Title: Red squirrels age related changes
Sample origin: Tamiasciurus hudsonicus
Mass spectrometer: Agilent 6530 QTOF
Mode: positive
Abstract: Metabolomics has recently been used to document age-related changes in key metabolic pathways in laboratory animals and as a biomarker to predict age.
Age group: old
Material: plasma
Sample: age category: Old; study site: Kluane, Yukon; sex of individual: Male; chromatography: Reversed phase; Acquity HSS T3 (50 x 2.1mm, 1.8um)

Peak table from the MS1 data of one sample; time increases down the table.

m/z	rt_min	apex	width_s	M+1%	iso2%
750.521	23.76	5.3e3	4	52	29
379.244	23.76	5.0e3	4	62	-
781.524	23.76	3.5e3	3	-	-
380.245	23.76	3.3e3	2	-	-
848.574	23.77	3.0e3	6	60	-
408.746	23.78	1.1e4	4	56	-
613.247	23.78	3.2e3	3	41	-
884.604	23.78	2.9e3	4	62	-
858.485	23.79	3.6e3	5	65	-
188.979	23.79	3.1e3	46	-	-
822.562	23.79	2.9e3	9	66	74
743.573	23.80	9.4e3	4	47	-
774.567	23.80	8.7e3	4	-	-
796.543	23.80	8.1e3	3	50	-
138.972	23.80	5.1e3	69	-	-
406.759	23.80	3.4e3	4	57	-
721.586	23.81	1.3e4	4	-	-
722.579	23.81	5.9e3	5	-	-
182.969	23.81	7.8e3	56	-	-
139.984	23.81	3.1e3	22	-	-
140.995	23.82	1.7e4	57	-	-
599.431	23.82	6.0e3	4	48	-
700.531	23.82	3.3e3	4	-	-
110.009	23.82	3.2e3	52	-	-
901.729	23.84	3.7e3	18	-	-
167.013	23.86	4.8e3	5	-	-
666.619	23.86	4.1e3	6	54	-
882.753	23.86	2.8e3	23	-	-
413.267	23.87	4.2e3	3	33	-
370.352	23.87	4.0e3	13	-	-
755.031	23.87	4.0e3	3	-	-
451.287	23.87	3.9e3	3	-	-
625.907	23.87	3.2e3	3	94	-
769.508	23.87	3.0e3	2	-	-
393.757	23.87	2.8e3	4	-	-
776.522	23.87	1.2e4	6	47	-
364.258	23.87	1.1e4	5	40	-
719.570	23.87	9.7e3	5	47	-
559.397	23.87	5.5e3	4	71	-
850.537	23.87	5.1e3	3	49	-
741.549	23.87	4.9e3	3	-	-
370.357	23.87	3.6e3	4	-	-
828.551	23.89	1.2e4	7	55	23
384.774	23.90	3.4e3	2	-	-
727.574	23.91	9.3e3	4	48	14
396.747	23.91	3.2e3	9	62	-
169.125	23.92	9.3e3	4	-	-
318.269	23.92	8.7e3	3	48	-
299.295	23.92	7.9e3	3	-	-
321.276	23.92	4.1e3	3	-	-
338.781	23.92	4.0e3	3	55	-
210.151	23.92	4.4e3	4	34	-
167.008	23.92	4.1e3	17	-	-
664.527	23.93	3.9e3	4	53	-
421.754	23.94	1.3e4	3	53	-
553.391	23.94	3.4e3	3	41	-
384.747	23.95	6.9e3	3	43	-
722.555	23.95	3.3e3	3	-	-
764.521	23.96	1.4e4	4	45	18
613.249	23.96	8.3e3	7	40	-
814.530	23.96	5.3e3	4	68	-
884.486	23.96	4.9e3	8	51	49
820.518	23.96	3.1e3	4	78	-
500.314	23.97	8.9e3	6	30	-
811.523	23.97	4.3e3	5	82	-
714.543	23.97	3.6e3	4	-	-
337.166	23.97	5.9e3	6	19	35
808.515	23.98	1.1e4	4	93	-
803.032	23.99	1.6e4	6	-	-
418.741	23.99	1.6e4	5	47	-
419.740	23.99	7.8e3	5	49	-
502.331	23.99	7.5e3	5	30	-
726.544	23.99	6.7e3	5	-	-
417.742	23.99	5.0e3	6	55	-
833.520	23.99	3.8e3	6	91	-
335.153	23.99	3.6e3	6	29	-
807.529	23.99	3.2e3	3	-	-
748.525	23.99	2.8e3	6	-	-
864.506	24.00	7.6e3	6	48	-
738.511	24.00	6.6e3	4	39	17
739.509	24.00	3.3e3	4	35	-
821.521	24.00	3.1e3	6	59	-
760.499	24.00	3.1e3	3	53	-
882.481	24.01	6.5e3	7	58	-
828.527	24.01	3.9e3	2	-	-
874.456	24.01	2.9e3	6	-	-
615.261	24.02	9.1e3	6	38	14
921.481	24.02	4.8e3	7	69	36
872.480	24.02	3.8e3	7	62	-
860.495	24.02	1.3e4	7	54	45
870.521	24.02	9.2e3	7	59	-
702.544	24.02	5.5e3	4	-	-
724.527	24.03	4.5e3	4	-	-
879.742	24.04	9.9e3	3	64	26
214.988	24.04	3.3e3	17	25	-
854.567	24.05	8.6e3	4	62	-
876.551	24.05	7.4e3	2	70	27
139.981	24.06	2.8e3	6	-	-
476.316	24.06	2.8e3	6	35	-
764.546	24.07	5.1e3	4	-	-
761.035	24.07	5.0e3	4	116	-
764.044	24.07	3.2e3	5	63	-
770.538	24.07	2.8e3	5	-	-
770.025	24.07	2.8e3	9	59	42
793.547	24.07	7.3e3	6	-	-
752.539	24.07	4.0e3	5	-	-
749.036	24.07	3.9e3	6	101	-
759.548	24.07	3.0e3	7	-	-
758.025	24.07	2.9e3	3	-	-
776.574	24.08	4.1e3	3	-	-
814.539	24.08	3.8e3	10	-	-
844.505	24.08	3.0e3	5	-	-
741.533	24.08	2.9e3	5	-	-
380.252	24.09	1.6e4	5	46	-
798.504	24.09	1.4e4	6	59	-
731.534	24.09	1.3e4	4	78	-
401.764	24.09	1.0e4	5	48	-
792.550	24.09	6.7e3	6	-	-
728.555	24.09	6.4e3	5	26	-
399.763	24.09	6.0e3	5	43	-
379.254	24.09	5.3e3	5	47	-
397.263	24.09	4.9e3	4	-	-
796.511	24.09	2.8e3	5	-	-
381.251	24.10	7.8e3	5	40	-
728.031	24.10	3.9e3	4	48	51
731.035	24.10	3.8e3	3	-	-
402.761	24.10	2.9e3	4	-	-
787.531	24.11	7.2e3	6	-	-
757.037	24.11	4.0e3	4	70	53
752.039	24.11	3.1e3	6	56	-
794.543	24.12	4.1e3	11	-	-
786.041	24.12	4.0e3	4	121	-
182.967	24.12	5.7e3	6	-	-
434.762	24.12	5.7e3	4	65	-
785.524	24.12	3.2e3	5	-	-
762.541	24.14	4.4e3	4	-	-
774.042	24.15	7.6e3	3	94	-
403.755	24.15	6.0e3	4	39	-
886.508	24.15	4.6e3	3	55	48
896.535	24.15	4.2e3	3	66	-
777.048	24.15	3.8e3	3	108	-
783.028	24.15	3.3e3	5	-	-
740.558	24.16	7.0e3	4	55	-
431.748	24.16	6.3e3	3	62	-
361.166	24.16	4.9e3	4	27	-
890.518	24.16	3.9e3	3	63	-
908.494	24.16	3.9e3	3	64	61
432.749	24.16	3.7e3	3	42	-
430.750	24.16	3.7e3	3	51	-
809.568	24.17	1.4e4	4	-	-
825.538	24.17	1.0e4	3	104	-
834.527	24.17	6.4e3	3	68	-
361.170	24.17	4.6e3	5	29	-
391.755	24.17	4.2e3	4	66	-
502.330	24.17	1.0e4	4	28	7
804.037	24.17	5.7e3	3	-	-
813.539	24.17	5.5e3	3	91	-
764.528	24.17	4.3e3	4	60	-
816.540	24.17	3.7e3	4	83	-
800.531	24.18	9.2e3	3	88	-
810.022	24.18	3.5e3	8	-	-
760.559	24.22	3.2e3	8	32	-
788.535	24.23	1.6e4	8	96	-
740.529	24.23	1.1e4	5	53	15
785.011	24.23	6.5e3	5	50	-
797.020	24.23	2.9e3	6	-	-
775.526	24.24	1.3e4	6	92	-
406.741	24.24	1.2e4	7	51	-
797.523	24.24	7.4e3	7	88	-
407.740	24.24	5.9e3	7	49	-
337.165	24.24	4.9e3	10	-	-
714.508	24.24	3.0e3	5	52	-
792.040	24.25	8.8e3	6	32	-
419.251	24.25	5.2e3	7	-	-
762.524	24.25	5.0e3	7	40	-
405.740	24.25	4.1e3	5	59	-
335.154	24.25	3.6e3	12	22	-
751.569	24.26	5.9e3	6	51	22
840.510	24.26	3.6e3	5	49	-
678.540	24.26	2.8e3	3	45	-
846.524	24.27	4.0e3	5	58	-
858.480	24.27	3.9e3	4	-	-
803.551	24.27	3.5e3	5	-	-
127.957	24.27	7.8e3	9	-	-
101.965	24.27	5.1e3	10	-	-
159.982	24.27	4.4e3	9	-	-
671.573	24.27	4.4e3	5	50	-
836.503	24.27	3.6e3	3	63	64
167.009	24.27	3.6e3	10	-	-
138.972	24.27	3.5e3	9	-	-
716.556	24.27	3.0e3	4	-	-
145.954	24.28	1.4e4	10	9	15
99.969	24.28	1.4e4	10	-	-
141.959	24.28	1.0e4	10	-	-
794.561	24.28	6.5e3	6	55	-
615.262	24.28	5.9e3	6	48	-
142.990	24.28	4.4e3	10	-	-
174.958	24.28	3.6e3	9	-	-
857.572	24.28	3.5e3	7	-	-
878.556	24.28	3.2e3	5	-	-
